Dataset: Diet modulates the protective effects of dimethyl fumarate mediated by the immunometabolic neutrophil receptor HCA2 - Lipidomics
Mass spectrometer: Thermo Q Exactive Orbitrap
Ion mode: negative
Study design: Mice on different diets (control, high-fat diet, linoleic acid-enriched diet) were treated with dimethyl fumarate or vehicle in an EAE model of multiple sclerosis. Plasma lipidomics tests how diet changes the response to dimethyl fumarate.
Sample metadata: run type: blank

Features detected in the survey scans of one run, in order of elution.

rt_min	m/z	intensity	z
30.79	741.732	2.0e4	-
30.79	465.787	1.7e4	-
30.81	804.817	2.6e4	-
30.81	757.543	2.5e4	-
30.81	801.861	2.2e4	-
30.81	736.829	2.1e4	-
30.81	452.150	2.1e4	-
30.81	1060.760	1.9e4	-
30.81	928.680	1.8e4	-
30.81	614.870	1.8e4	-
30.81	595.860	1.7e4	-
30.81	663.848	1.7e4	-
30.83	1365.975	2.8e4	-
30.83	581.871	2.7e4	-
30.83	1095.818	2.7e4	-
30.83	330.963	2.6e4	-
30.83	704.816	2.3e4	-
30.83	473.091	2.2e4	-
30.83	760.780	2.1e4	-
30.83	812.568	2.1e4	-
30.83	729.477	2.0e4	-
30.83	891.723	2.0e4	-
30.83	916.853	1.9e4	-
30.83	840.635	1.8e4	-
30.83	383.982	1.6e4	-
30.83	1268.053	1.6e4	-
30.86	1124.768	2.4e4	-
30.86	1070.794	2.2e4	-
30.86	740.894	2.0e4	-
30.86	435.894	1.8e4	-
30.86	1248.795	1.7e4	-
30.88	1175.791	2.4e4	-
30.88	662.382	1.9e4	-
30.88	821.498	1.7e4	-
30.90	1098.805	2.6e4	-
30.90	1211.994	2.4e4	-
30.90	469.781	2.4e4	-
30.90	1183.962	2.4e4	-
30.90	1234.778	2.3e4	-
30.90	1218.784	2.1e4	-
